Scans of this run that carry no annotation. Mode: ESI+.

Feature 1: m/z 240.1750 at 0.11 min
- abundant [25-100%]: 85.0407	127.0865	195.1227	223.1205	240.1724
- less abundant [5-25%]: 84.0843	149.0235	180.9763	198.0888	198.1237

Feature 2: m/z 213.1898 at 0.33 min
- abundant [25-100%]: 88.1131	213.1891
- less abundant [5-25%]: 85.0422	127.0860	154.0869	169.0766	170.0841	171.1102	196.1241	198.0792

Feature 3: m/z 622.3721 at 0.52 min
- abundant [25-100%]: 219.1741	622.3738
- less abundant [5-25%]: 387.1805
- low abundance [0-5%]: 203.1465	208.1318	208.1754	404.1987	404.2152	415.2101	437.2155

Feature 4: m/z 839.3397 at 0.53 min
- abundant [25-100%]: 425.1358	453.1668
- less abundant [5-25%]: 839.3401

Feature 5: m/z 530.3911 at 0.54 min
- abundant [25-100%]: 116.1432	530.3891
- less abundant [5-25%]: 115.0881	116.1083	341.1115	417.2199	512.1787	513.3692
- low abundance [0-5%]: 133.0851	415.2128

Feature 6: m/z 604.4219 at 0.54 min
- abundant [25-100%]: 454.1797	604.4294
- less abundant [5-25%]: 190.1225	190.1479	190.1600	437.1812	453.1709	587.3914	587.4110	587.4365

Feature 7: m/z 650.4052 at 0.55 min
- abundant [25-100%]: 219.1741	415.2102	650.4041
- less abundant [5-25%]: 119.0858	432.2391
- low abundance [0-5%]: 135.0818	281.1419	387.1785	437.1944	648.3339

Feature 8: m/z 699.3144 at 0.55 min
- abundant [25-100%]: 453.1652
- less abundant [5-25%]: 285.1163	416.2198	437.1913	699.3185
- low abundance [0-5%]: 415.2076	432.2442	439.1903	455.1609

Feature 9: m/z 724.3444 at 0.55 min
- abundant [25-100%]: 310.1410	724.3425
- less abundant [5-25%]: 437.1941
- low abundance [0-5%]: 148.1115	310.2347	410.1647	415.2146	438.1960	453.1688	454.1674

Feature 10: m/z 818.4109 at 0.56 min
- abundant [25-100%]: 387.1803	415.2112	432.2379	818.4097
- less abundant [5-25%]: 119.0859	281.1381	404.2067
- low abundance [0-5%]: 135.0801	267.1214

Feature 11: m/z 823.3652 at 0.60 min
- abundant [25-100%]: 437.1938	823.3684
- less abundant [5-25%]: 409.1615

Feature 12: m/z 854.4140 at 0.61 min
- abundant [25-100%]: 437.1935	438.1974	439.2004	440.2024	854.4061
- low abundance [0-5%]: 837.4008

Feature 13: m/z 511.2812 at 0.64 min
- abundant [25-100%]: 97.0773	511.2803
- less abundant [5-25%]: 453.1652
- low abundance [0-5%]: 119.0877	211.0988	437.2006	476.3839	494.2350

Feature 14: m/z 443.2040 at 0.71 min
- abundant [25-100%]: 119.0859	443.2065
- less abundant [5-25%]: 390.3181
- low abundance [0-5%]: 105.0700	117.0692	133.0659	135.0821	309.1330	323.1915	408.2896

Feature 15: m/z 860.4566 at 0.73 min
- abundant [25-100%]: 415.2133	429.2279	446.2520	860.4567
- less abundant [5-25%]: 119.0856	432.2387	474.2735
- low abundance [0-5%]: 133.1015	445.2440	473.2664

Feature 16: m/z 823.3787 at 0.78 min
- abundant [25-100%]: 437.1932	823.3788
- less abundant [5-25%]: 409.1731

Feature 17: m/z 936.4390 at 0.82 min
- abundant [25-100%]: 415.2088	437.1935	449.1504	522.1697	936.4400
- less abundant [5-25%]: 432.2375	459.1722	460.1767	522.2380	874.3772

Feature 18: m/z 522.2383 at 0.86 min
- abundant [25-100%]: 393.0874	449.1495
- less abundant [5-25%]: 337.0258	437.1931	505.2171	522.2371
- low abundance [0-5%]: 260.9923	466.1755

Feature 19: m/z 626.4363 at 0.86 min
- abundant [25-100%]: 230.2496	626.4411
- less abundant [5-25%]: 212.1197	212.1479	591.4565	609.2645
- low abundance [0-5%]: 195.1276	212.2290	563.3199

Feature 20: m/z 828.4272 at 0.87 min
- abundant [25-100%]: 397.2010	414.2282	415.2137	828.4313
- less abundant [5-25%]: 119.0866	263.1272	432.2393	460.2698
- low abundance [0-5%]: 437.1942	438.1992

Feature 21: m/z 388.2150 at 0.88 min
- abundant [25-100%]: 315.1347	371.1987	388.2144
- less abundant [5-25%]: 157.1002	159.1166	175.0166	185.1330	203.1438	221.1510	371.3186

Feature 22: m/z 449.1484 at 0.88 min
- abundant [25-100%]: 337.0251	393.0873	449.1498
- less abundant [5-25%]: 260.9938	431.3502
- low abundance [0-5%]: 133.0649	147.1153	403.3769	413.3353	432.2479

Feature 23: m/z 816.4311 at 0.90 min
- abundant [25-100%]: 251.1288	385.2027	402.2264	415.2130	432.2373	816.4334
- less abundant [5-25%]: 119.0854	133.0642	439.2447	474.2859

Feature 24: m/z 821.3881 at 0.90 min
- abundant [25-100%]: 407.1833	437.1938	821.3872
- low abundance [0-5%]: 453.1691

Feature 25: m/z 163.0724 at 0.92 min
- abundant [25-100%]: 77.0404	105.0345	163.0758
- less abundant [5-25%]: 51.0268	102.9671
- low abundance [0-5%]: 103.0980

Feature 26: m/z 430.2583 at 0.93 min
- abundant [25-100%]: 88.1136	133.0649	251.1281	430.2580
- less abundant [5-25%]: 279.1257	385.2017	413.1963
- low abundance [0-5%]: 105.0729	119.0859	395.1807

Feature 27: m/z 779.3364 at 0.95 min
- abundant [25-100%]: 365.1365	437.1960	779.3355
- less abundant [5-25%]: 616.1710	617.1796
- low abundance [0-5%]: 407.1801	419.1891	479.2430	481.2231	719.2987

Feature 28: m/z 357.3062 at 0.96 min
- abundant [25-100%]: 59.0631	284.1122	340.1783	357.3078
- less abundant [5-25%]: 88.1128	227.0443	228.0526	256.1649	283.1112	340.2597

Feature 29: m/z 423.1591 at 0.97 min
- abundant [25-100%]: 423.1573
- less abundant [5-25%]: 350.0992	406.1655
- low abundance [0-5%]: 85.0331	289.1422	293.0296	294.0418	349.0950	405.3336	406.3025

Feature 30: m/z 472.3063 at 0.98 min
- abundant [25-100%]: 88.1133	119.0862	427.2132
- less abundant [5-25%]: 88.0770	133.0640	303.1603	412.1178	419.3523	437.3213	455.3430

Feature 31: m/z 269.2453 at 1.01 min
- abundant [25-100%]: 98.9848	100.9889
- less abundant [5-25%]: 82.9805	155.0453	157.0510	211.1083	212.1144	213.1146	251.1963	252.1563

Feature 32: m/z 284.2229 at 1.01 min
- abundant [25-100%]: 98.9856	155.0469	211.1093	267.1725
- less abundant [5-25%]: 207.1752	235.1690	284.2231
- low abundance [0-5%]: 80.9748	107.0861	189.1644

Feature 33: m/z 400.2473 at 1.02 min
- abundant [25-100%]: 88.1133	400.2470
- less abundant [5-25%]: 88.0767	133.0653	233.1172
- low abundance [0-5%]: 119.0853	187.1127	337.1796	383.1848

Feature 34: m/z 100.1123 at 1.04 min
- abundant [25-100%]: 55.0576	83.0882	100.1150
- low abundance [0-5%]: 53.0418	58.0694

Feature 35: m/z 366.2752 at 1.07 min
- abundant [25-100%]: 88.1133	100.1132	267.1718	366.2765
- less abundant [5-25%]: 83.0865	98.9848	155.0476	211.1096	279.0958
- low abundance [0-5%]: 265.1483

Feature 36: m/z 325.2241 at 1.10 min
- abundant [25-100%]: 59.0629	325.2252
- less abundant [5-25%]: 88.1143	208.1679	265.1475	267.1738	280.1608
- low abundance [0-5%]: 98.9838	155.0461	206.0889

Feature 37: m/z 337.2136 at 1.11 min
- abundant [25-100%]: 59.0625	133.0648	337.2105
- less abundant [5-25%]: 119.0835	131.0830	159.1179	187.1142	194.0944	279.0947	319.2645

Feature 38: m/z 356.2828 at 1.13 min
- abundant [25-100%]: 88.1136	89.1155	227.0495	283.1070	339.1718	339.2400	356.2833
- less abundant [5-25%]: 205.1232	283.1186	321.2407

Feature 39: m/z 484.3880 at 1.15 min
- abundant [25-100%]: 88.1134	403.3574	431.3502	449.3632	467.3669	484.3859
- less abundant [5-25%]: 88.0775	327.2020	413.3401	421.3726

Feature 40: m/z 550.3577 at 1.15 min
- abundant [25-100%]: 211.1079	267.1718	533.3397
- less abundant [5-25%]: 98.9855	119.0868	155.0453	477.2161	491.2775	533.2561
- low abundance [0-5%]: 399.1804

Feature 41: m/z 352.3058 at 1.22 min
- abundant [25-100%]: 335.2790	352.3062
- less abundant [5-25%]: 89.0590	133.0846	195.1221	334.2750	335.2102
- low abundance [0-5%]: 74.0983	89.0639	317.2451

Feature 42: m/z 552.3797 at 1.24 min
- abundant [25-100%]: 494.3242
- less abundant [5-25%]: 104.1060	184.0692	476.3113	499.3777	517.3935	535.2584	535.3970
- low abundance [0-5%]: 100.1129	481.3564

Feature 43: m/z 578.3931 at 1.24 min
- abundant [25-100%]: 520.3396
- less abundant [5-25%]: 184.0732	502.3308	578.3921

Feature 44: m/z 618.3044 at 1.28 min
- abundant [25-100%]: 618.3079
- less abundant [5-25%]: 319.1962	502.2598	558.2875
- low abundance [0-5%]: 104.1077	439.1885	443.1888	455.1877	499.2082	559.1646

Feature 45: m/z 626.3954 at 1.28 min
- abundant [25-100%]: 568.3380	626.3975
- less abundant [5-25%]: 113.0978	184.0722	461.2007	550.3342
- low abundance [0-5%]: 104.1076	503.1891	566.3140	591.4596

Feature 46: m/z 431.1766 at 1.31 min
- abundant [25-100%]: 431.1764
- less abundant [5-25%]: 223.0525	375.1131
- low abundance [0-5%]: 147.1170	215.1422	243.0185	271.2067	279.1158	319.0506	335.1789

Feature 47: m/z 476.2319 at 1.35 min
- abundant [25-100%]: 431.1740	476.2331
- less abundant [5-25%]: 419.0874	435.1203
- low abundance [0-5%]: 375.1132	459.2830

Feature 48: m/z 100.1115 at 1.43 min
- abundant [25-100%]: 55.0572	83.0870	100.1143
- low abundance [0-5%]: 53.0405	59.0666

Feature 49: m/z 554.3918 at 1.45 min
- abundant [25-100%]: 496.3409
- less abundant [5-25%]: 184.0731	478.3299	554.3945

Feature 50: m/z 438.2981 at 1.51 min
- abundant [25-100%]: 100.1139	239.1469	385.3103	403.3189	421.3361	438.3039
- less abundant [5-25%]: 88.1133	133.0845	361.3066	421.3614

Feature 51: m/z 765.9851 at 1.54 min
- abundant [25-100%]: 459.2468	518.3231
- less abundant [5-25%]: 765.9894
- low abundance [0-5%]: 519.3217

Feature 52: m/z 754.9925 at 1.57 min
- abundant [25-100%]: 496.3386	518.3203
- less abundant [5-25%]: 184.0736	459.2503	478.3279	754.9924
- low abundance [0-5%]: 104.1078	497.3427	519.3244

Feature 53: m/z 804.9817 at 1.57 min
- abundant [25-100%]: 496.3367	518.3204	519.3233	773.9691	804.9755
- less abundant [5-25%]: 104.1071	459.2448	497.3434	774.4570	774.9688

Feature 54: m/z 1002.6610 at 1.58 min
- abundant [25-100%]: 991.6716	1002.6571
- less abundant [5-25%]: 496.3398	518.3226
- low abundance [0-5%]: 459.2468	478.3288	510.3585	534.2986	754.9942	992.6868

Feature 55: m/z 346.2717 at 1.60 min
- abundant [25-100%]: 329.0059	346.2748
- less abundant [5-25%]: 98.9845	174.9916	252.9963	329.0840
- low abundance [0-5%]: 121.1043	176.9897	250.9985	329.2397

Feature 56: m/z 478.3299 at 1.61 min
- abundant [25-100%]: 478.3293
- less abundant [5-25%]: 229.0026	436.1738	461.1848
- low abundance [0-5%]: 183.0412	377.0876	405.1242	419.2559	433.1523	435.1718

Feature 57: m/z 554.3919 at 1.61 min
- abundant [25-100%]: 496.3394
- less abundant [5-25%]: 184.0735	478.3294	554.3928
- low abundance [0-5%]: 104.1078

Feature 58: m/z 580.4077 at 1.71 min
- abundant [25-100%]: 522.3558
- less abundant [5-25%]: 184.0732	504.3456	580.4080
- low abundance [0-5%]: 104.1072

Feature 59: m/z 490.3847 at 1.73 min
- abundant [25-100%]: 100.1143	490.3902
- less abundant [5-25%]: 83.0864	251.2008	437.3353	455.3707	473.2712	473.3636
- low abundance [0-5%]: 249.1859	445.1983

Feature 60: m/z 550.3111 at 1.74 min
- abundant [25-100%]: 119.0863	184.0733	237.1641	533.2910
- less abundant [5-25%]: 59.0642	133.0648	279.1259	309.1322	413.1946	435.1682

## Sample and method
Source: Homo sapiens
Clinical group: scleroderma, low risk of PAH
Method: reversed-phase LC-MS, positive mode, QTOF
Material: plasma
Treatment: rest
Project: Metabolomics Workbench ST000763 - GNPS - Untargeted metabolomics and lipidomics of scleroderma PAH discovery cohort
